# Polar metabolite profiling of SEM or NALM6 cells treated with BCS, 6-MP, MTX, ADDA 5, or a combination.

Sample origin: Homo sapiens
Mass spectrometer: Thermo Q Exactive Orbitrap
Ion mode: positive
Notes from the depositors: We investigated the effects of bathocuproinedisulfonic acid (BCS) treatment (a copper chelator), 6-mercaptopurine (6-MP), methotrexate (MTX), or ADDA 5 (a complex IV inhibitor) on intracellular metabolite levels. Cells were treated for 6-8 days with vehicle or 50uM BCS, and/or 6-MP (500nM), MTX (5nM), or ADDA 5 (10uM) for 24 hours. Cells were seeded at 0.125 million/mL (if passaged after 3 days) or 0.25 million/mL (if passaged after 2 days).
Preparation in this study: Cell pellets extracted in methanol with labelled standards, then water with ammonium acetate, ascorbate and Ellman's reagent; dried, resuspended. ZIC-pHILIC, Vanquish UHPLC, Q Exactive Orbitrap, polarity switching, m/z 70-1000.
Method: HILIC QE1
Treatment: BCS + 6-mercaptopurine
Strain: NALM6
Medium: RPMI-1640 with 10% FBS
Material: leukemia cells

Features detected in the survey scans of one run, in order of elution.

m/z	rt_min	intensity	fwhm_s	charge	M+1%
435.219	7.71	4.3e5	21	-	-
113.034	7.71	4.1e5	19	-	-
438.220	7.71	4.1e5	16	-	-
419.081	7.71	3.8e5	18	-	-
407.129	7.71	2.4e5	37	-	-
178.122	7.71	2.1e5	23	-	-
686.097	7.71	2.1e5	24	-	-
428.384	7.71	1.9e5	11	-	-
410.373	7.71	1.8e5	19	-	-
73.790	7.71	1.7e5	16	-	-
190.049	7.71	1.6e5	66	-	-
663.452	7.71	1.3e5	18	-	-
389.020	7.71	1.3e5	13	-	-
412.389	7.71	1.3e5	15	-	-
459.072	7.71	1.2e5	11	-	-
178.159	7.71	1.1e5	10	-	-
196.006	7.71	1.1e5	26	-	-
282.132	7.71	9.5e4	29	-	-
234.148	7.71	9.0e4	16	-	-
200.183	7.71	8.9e4	13	-	-
111.091	7.73	7.7e5	29	-	-
157.060	7.73	6.4e5	26	-	-
706.009	7.73	4.4e5	15	1	31
314.134	7.73	3.6e5	18	-	-
391.134	7.73	2.8e5	27	-	-
411.049	7.73	2.4e5	16	-	-
337.135	7.73	2.4e5	15	-	-
519.259	7.73	2.4e5	34	-	-
370.167	7.73	2.3e5	11	-	-
461.358	7.73	2.1e5	21	-	-
95.060	7.73	1.5e5	23	-	-
202.180	7.73	1.4e5	18	-	-
503.229	7.73	1.3e5	13	-	-
144.138	7.73	1.1e5	19	-	-
355.067	7.76	2.2e5	34	-	-
205.129	7.76	2.1e5	10	-	-
135.080	7.76	1.6e5	96	-	-
184.180	7.76	1.4e5	16	-	-
362.157	7.76	1.3e5	26	-	-
180.076	7.76	1.3e5	15	-	-
